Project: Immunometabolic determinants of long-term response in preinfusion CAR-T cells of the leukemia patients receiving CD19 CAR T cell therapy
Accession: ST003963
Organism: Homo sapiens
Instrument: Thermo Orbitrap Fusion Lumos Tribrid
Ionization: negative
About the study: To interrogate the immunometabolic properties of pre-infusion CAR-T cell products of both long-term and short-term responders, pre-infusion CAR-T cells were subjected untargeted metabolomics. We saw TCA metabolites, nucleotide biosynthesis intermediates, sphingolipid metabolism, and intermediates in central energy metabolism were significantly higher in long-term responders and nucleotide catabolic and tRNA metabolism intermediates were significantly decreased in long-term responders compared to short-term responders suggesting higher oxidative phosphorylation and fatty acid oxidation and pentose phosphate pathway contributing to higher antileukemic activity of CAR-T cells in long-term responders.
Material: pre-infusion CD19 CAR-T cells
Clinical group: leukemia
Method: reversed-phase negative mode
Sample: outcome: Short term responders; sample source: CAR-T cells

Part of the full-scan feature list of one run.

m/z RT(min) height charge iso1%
199.021 9.23 7.9e4 - -
201.000 9.23 6.1e4 - -
617.025 9.23 5.9e4 - -
477.037 9.23 5.7e4 - -
138.020 9.23 4.8e4 - -
299.260 9.23 8.6e4 - -
274.145 9.23 6.0e4 - -
407.033 9.23 4.8e4 - -
743.035 9.24 6.1e4 - -
551.015 9.25 6.6e4 - -
421.030 9.25 6.3e4 - -
595.022 9.25 6.2e4 - -
615.009 9.25 6.2e4 - -
526.997 9.25 5.8e4 - -
244.985 9.25 5.3e4 - -
747.046 9.25 5.1e4 - -
164.997 9.26 5.0e4 - -
525.038 9.27 6.1e4 - -
571.041 9.27 5.2e4 - -
118.924 9.28 1.7e5 - -
191.014 9.29 5.3e4 - -
182.985 9.29 4.9e4 - -
647.016 9.30 6.7e4 - -
599.036 9.30 5.7e4 - -
523.041 9.30 5.4e4 - -
697.049 9.30 5.4e4 - -
463.040 9.31 5.9e4 - -
307.019 9.31 5.9e4 - -
230.988 9.31 5.9e4 - -
243.197 9.31 5.6e4 - -
495.046 9.31 5.1e4 - -
416.981 9.31 5.0e4 - -
516.994 9.31 4.9e4 - -
508.987 9.31 4.9e4 - -
201.999 9.32 1.4e5 - -
478.295 9.32 9.7e4 - -
233.155 9.33 5.8e4 - -
559.041 9.33 5.3e4 - -
202.028 9.35 1.0e5 - -
249.150 9.36 1.0e5 - -
555.029 9.36 5.6e4 - -
385.030 9.36 5.5e4 - -
255.027 9.36 4.8e4 - -
202.102 9.37 3.0e5 - -
202.106 9.37 2.2e5 - -
202.041 9.37 1.9e5 - -
202.113 9.37 1.8e5 - -
808.313 9.37 1.7e5 - -
202.132 9.37 6.1e4 - -
647.053 9.37 4.6e4 - -
201.683 9.38 3.2e5 - -
202.472 9.38 2.6e5 - -
436.284 9.45 9.1e4 - -
665.044 9.46 6.0e4 - -
808.313 9.48 1.2e5 - -
309.146 9.48 8.5e4 - -
202.125 9.48 5.9e4 - -
715.041 9.48 5.2e4 - -
202.045 9.49 1.5e5 - -
201.073 9.49 9.0e4 - -
202.475 9.49 2.5e5 - -
693.037 9.49 6.0e4 - -
201.682 9.50 2.3e5 - -
266.989 9.50 4.6e4 - -
182.985 9.53 6.5e4 - -
846.587 9.55 6.1e4 - -
216.854 9.56 2.2e5 - -
830.593 9.56 6.9e4 - -
589.032 9.56 4.6e4 - -
783.568 9.56 4.5e4 - -
850.562 9.57 1.1e5 - -
242.988 9.57 5.3e4 - -
609.018 9.57 4.5e4 - -
114.934 9.59 2.7e5 - -
166.994 9.60 9.9e4 - -
617.026 9.60 5.2e4 - -
599.014 9.60 4.9e4 - -
506.990 9.60 4.5e4 - -
804.578 9.61 1.4e5 - -
202.118 9.61 1.1e5 - -
342.983 9.61 9.5e4 - -
643.041 9.61 6.7e4 - -
202.992 9.61 5.5e4 - -
174.888 9.61 4.4e4 - -
178.293 9.62 7.3e4 - -
270.982 9.62 5.6e4 - -
202.109 9.64 1.5e5 - -
827.566 9.64 6.5e4 - -
571.003 9.64 5.1e4 - -
851.565 9.65 5.8e4 - -
285.017 9.65 5.3e4 - -
254.987 9.65 4.6e4 - -
202.106 9.67 2.2e5 - -
201.999 9.67 1.9e5 - -
202.112 9.67 1.4e5 - -
202.124 9.67 9.6e4 - -
271.229 9.68 5.4e4 - -
808.286 9.69 1.3e5 - -
737.538 9.69 8.0e4 - -
828.575 9.69 6.6e4 - -
560.999 9.69 5.4e4 - -
605.005 9.69 5.3e4 - -
547.003 9.69 5.2e4 - -
474.984 9.69 5.0e4 - -
417.036 9.69 4.7e4 - -
202.055 9.71 2.7e5 - -
351.120 9.72 2.4e5 - -
202.472 9.72 2.4e5 - -
201.682 9.72 2.2e5 - -
854.593 9.72 7.7e4 - -
783.568 9.72 7.0e4 - -
367.198 9.72 5.6e4 - -
651.027 9.72 5.4e4 - -
204.988 9.72 5.2e4 - -
749.573 9.72 5.1e4 - -
138.020 9.72 5.1e4 - -
647.015 9.72 5.0e4 - -
665.042 9.72 5.0e4 - -
317.024 9.72 4.6e4 - -
805.581 9.74 7.4e4 - -
116.931 9.74 7.1e4 - -
116.933 9.75 5.4e4 - -
224.997 9.77 4.7e4 - -
808.313 9.83 1.5e5 - -
191.014 9.83 5.8e4 - -
547.059 9.83 5.4e4 - -
230.989 9.83 5.4e4 - -
242.988 9.83 5.3e4 - -
285.017 9.83 4.5e4 - -
202.121 9.84 1.1e5 - -
593.006 9.84 5.0e4 - -
555.029 9.84 4.7e4 - -
202.476 9.85 1.3e5 - -
343.141 9.88 1.4e5 - -
202.102 9.89 3.2e5 - -
605.005 9.89 5.1e4 - -
539.034 9.89 5.1e4 - -
647.016 9.89 4.7e4 - -
202.051 9.90 2.2e5 - -
202.042 9.91 2.2e5 - -
201.352 9.91 2.0e5 - -
202.809 9.91 1.9e5 - -
116.921 9.94 3.1e5 - -
242.988 9.94 4.5e4 - -
114.934 9.95 2.8e5 - -
118.927 9.95 1.9e5 - -
187.942 9.95 1.5e5 - -
194.907 9.95 1.3e5 - -
591.029 9.95 7.7e4 - -
116.933 9.95 7.6e4 - -
679.023 9.95 7.0e4 - -
607.023 9.95 6.3e4 - -
538.997 9.95 6.2e4 - -
416.981 9.95 5.8e4 - -
525.000 9.95 5.7e4 - -
615.009 9.95 5.7e4 - -
257.005 9.95 5.7e4 - -
390.984 9.95 5.7e4 - -
231.006 9.95 5.5e4 - -
191.014 9.95 5.5e4 - -
353.024 9.95 5.4e4 - -
244.985 9.95 5.1e4 - -
417.037 9.95 4.8e4 - -
463.040 9.95 4.8e4 - -
428.982 9.95 4.6e4 - -
129.937 9.95 4.5e4 - -
747.567 9.96 3.1e5 - -
369.194 9.96 9.8e4 - -
208.984 9.96 7.0e4 - -
581.026 9.96 6.7e4 - -
665.045 9.96 6.2e4 - -
561.000 9.96 6.0e4 - -
230.988 9.96 5.8e4 - -
572.999 9.96 5.4e4 - -
297.018 9.96 5.2e4 - -
250.145 9.96 5.1e4 - -
545.044 9.96 5.0e4 - -
494.991 9.96 4.8e4 - -
701.025 9.96 4.6e4 - -
363.026 9.96 4.6e4 - -
198.984 9.96 4.5e4 - -
589.032 9.96 4.5e4 - -
192.930 9.96 4.5e4 - -
441.037 9.96 4.5e4 - -
116.931 9.97 5.5e4 - -
202.476 10.00 2.4e5 - -
201.072 10.02 2.0e5 - -
199.024 10.02 8.5e4 - -
113.989 10.02 6.5e4 - -
617.025 10.02 6.4e4 - -
504.994 10.02 5.5e4 - -
523.042 10.02 5.1e4 - -
693.037 10.02 4.9e4 - -
101.934 10.06 3.2e5 - -
114.934 10.06 2.9e5 - -
230.990 10.06 4.9e4 - -
343.141 10.07 2.9e5 - -
201.682 10.07 2.9e5 - -
344.981 10.07 7.3e4 - -
607.023 10.07 6.8e4 - -
242.988 10.07 6.3e4 - -
208.984 10.07 6.2e4 - -
711.028 10.07 5.7e4 - -
230.988 10.07 4.9e4 - -
417.036 10.07 4.7e4 - -
236.980 10.07 4.5e4 - -
202.112 10.10 1.5e5 - -
639.030 10.10 7.8e4 - -
248.997 10.10 7.2e4 - -
572.999 10.10 5.8e4 - -
254.988 10.10 5.7e4 - -
253.011 10.10 5.4e4 - -
204.988 10.10 5.4e4 - -
613.012 10.10 5.3e4 - -
201.000 10.10 5.2e4 - -
441.037 10.10 4.8e4 - -
245.004 10.13 5.9e4 - -
202.042 10.14 3.2e5 - -
238.995 10.14 1.1e5 - -
637.013 10.14 1.1e5 - -
507.028 10.14 9.8e4 - -
210.999 10.14 8.7e4 - -
589.032 10.14 8.6e4 - -
212.911 10.14 8.0e4 - -
369.036 10.14 7.8e4 - -
850.561 10.14 7.5e4 - -
463.040 10.14 6.7e4 - -
597.057 10.14 6.6e4 - -
547.405 10.14 6.6e4 - -
306.983 10.14 6.4e4 - -
248.961 10.14 5.9e4 - -
826.562 10.14 5.8e4 - -
557.006 10.16 6.4e4 - -
573.020 10.16 6.1e4 - -
581.006 10.16 5.8e4 - -
229.901 10.18 5.8e4 - -
200.860 10.19 9.5e4 - -
164.997 10.20 5.3e4 - -
171.008 10.20 5.1e4 - -
555.030 10.20 4.9e4 - -
202.476 10.21 2.6e5 - -
457.012 10.21 1.3e5 - -
593.007 10.21 6.0e4 - -
461.044 10.21 5.4e4 - -
464.982 10.21 5.1e4 - -
589.012 10.21 4.8e4 - -
573.038 10.21 4.6e4 - -
113.926 10.22 2.2e5 - -
579.029 10.22 1.6e5 - -
116.932 10.22 1.1e5 - -
595.023 10.22 9.7e4 - -
561.019 10.22 9.0e4 - -
416.982 10.22 6.7e4 - -
547.059 10.22 6.5e4 - -
128.997 10.22 5.9e4 - -
599.015 10.22 5.9e4 - -
257.939 10.22 5.8e4 - -
504.994 10.22 5.6e4 - -
145.927 10.22 5.6e4 - -
553.033 10.22 5.2e4 - -
551.034 10.23 1.7e5 - -
517.012 10.23 1.3e5 - -
491.015 10.23 1.1e5 - -
577.012 10.23 9.2e4 - -
337.030 10.23 8.4e4 - -
344.981 10.23 7.3e4 - -
255.027 10.23 6.8e4 - -
494.991 10.23 6.2e4 - -
385.030 10.23 5.3e4 - -
581.045 10.23 5.3e4 - -
757.049 10.23 5.1e4 - -
173.046 10.23 4.5e4 - -
244.985 10.23 4.5e4 - -
135.895 10.25 2.4e5 - -
137.892 10.25 7.3e4 - -
343.141 10.27 2.8e5 - -
515.015 10.27 2.6e5 - -
118.927 10.27 2.4e5 - -
565.012 10.27 2.1e5 - -
293.180 10.27 1.7e5 - -
611.035 10.27 1.5e5 - -
187.942 10.27 1.5e5 - -
479.034 10.27 1.2e5 - -
400.987 10.27 1.1e5 - -
577.033 10.27 1.1e5 - -
683.033 10.27 8.7e4 - -
607.023 10.27 7.8e4 - -
368.980 10.27 7.5e4 - -
431.033 10.27 7.0e4 - -
508.988 10.27 6.6e4 - -
284.053 10.27 6.0e4 - -
605.006 10.27 5.9e4 - -
428.981 10.27 5.3e4 - -
224.998 10.27 4.8e4 - -
331.021 10.27 4.7e4 - -
194.907 10.28 3.3e5 - -
216.854 10.28 2.4e5 - -
537.018 10.28 2.4e5 - -
465.018 10.28 2.2e5 - -
501.000 10.28 1.9e5 - -
547.022 10.28 1.9e5 - -
382.996 10.28 1.5e5 - -
513.019 10.28 1.5e5 - -
178.292 10.28 1.1e5 - -
561.038 10.28 1.1e5 - -
633.037 10.28 9.0e4 - -
229.010 10.28 8.6e4 - -
593.045 10.28 8.5e4 - -
679.022 10.28 8.2e4 - -
567.029 10.28 8.1e4 - -
212.911 10.28 7.8e4 - -
573.020 10.28 7.5e4 - -
445.031 10.28 7.3e4 - -
477.038 10.28 6.7e4 - -
657.020 10.28 6.7e4 - -
483.028 10.28 6.6e4 - -
452.982 10.28 6.4e4 - -
625.013 10.28 6.3e4 - -
266.989 10.28 6.2e4 - -
575.055 10.28 5.1e4 - -
421.029 10.28 4.7e4 - -
808.313 10.29 2.4e5 - -
517.032 10.29 1.3e5 - -
449.024 10.29 1.2e5 - -
748.571 10.29 1.1e5 - -
575.016 10.29 9.9e4 - -
201.908 10.29 9.8e4 - -
541.032 10.29 8.6e4 - -
804.576 10.29 8.4e4 - -
591.029 10.29 7.5e4 - -
675.048 10.29 7.2e4 - -
353.024 10.29 7.1e4 - -
460.987 10.29 7.1e4 - -
639.030 10.29 6.4e4 - -
391.021 10.29 6.2e4 - -
850.562 10.29 6.2e4 - -
573.038 10.29 6.0e4 - -
474.984 10.29 5.8e4 - -
277.010 10.29 5.7e4 - -
294.983 10.29 5.7e4 - -
613.012 10.29 5.3e4 - -
409.030 10.29 5.2e4 - -
317.024 10.29 5.0e4 - -
394.977 10.29 5.0e4 - -
271.001 10.31 9.8e4 - -
202.992 10.31 8.2e4 - -
392.981 10.31 6.9e4 - -
423.026 10.31 5.2e4 - -
180.990 10.36 5.6e4 - -
374.990 10.37 1.9e5 - -
330.983 10.37 6.0e4 - -
370.979 10.37 6.7e4 - -
258.982 10.37 6.6e4 - -
292.986 10.37 6.5e4 - -
669.018 10.37 6.3e4 - -
244.985 10.37 5.3e4 - -
204.988 10.37 5.1e4 - -
464.981 10.37 4.8e4 - -
593.007 10.38 5.2e4 - -
201.000 10.39 5.8e4 - -
625.052 10.40 5.1e4 - -
142.929 10.41 2.3e5 - -
199.022 10.41 8.1e4 - -
132.992 10.41 7.0e4 - -
230.990 10.41 5.1e4 - -
472.987 10.41 4.9e4 - -
581.025 10.42 8.6e4 - -
549.039 10.42 6.8e4 - -
665.043 10.42 6.8e4 - -
539.035 10.42 6.3e4 - -
164.997 10.42 5.9e4 - -
747.045 10.42 5.0e4 - -
425.005 10.43 1.4e5 - -
525.019 10.43 1.3e5 - -
583.040 10.43 1.3e5 - -
489.018 10.43 1.1e5 - -
369.194 10.43 8.3e4 - -
414.984 10.43 8.2e4 - -
235.000 10.43 7.6e4 - -
299.014 10.43 7.3e4 - -
255.006 10.43 6.9e4 - -
683.034 10.43 6.6e4 - -
540.994 10.43 6.5e4 - -
443.034 10.43 6.2e4 - -
675.048 10.43 6.2e4 - -
513.037 10.43 6.1e4 - -
219.006 10.43 6.1e4 - -
236.980 10.43 5.8e4 - -
597.056 10.43 5.6e4 - -
254.988 10.43 5.4e4 - -
159.067 10.43 4.9e4 - -
401.043 10.43 4.5e4 - -
505.012 10.44 2.6e5 - -
533.006 10.44 2.0e5 - -
202.124 10.44 1.1e5 - -
473.025 10.44 9.8e4 - -
661.032 10.44 9.5e4 - -
471.027 10.44 9.2e4 - -
571.023 10.44 8.2e4 - -
265.011 10.44 7.8e4 - -
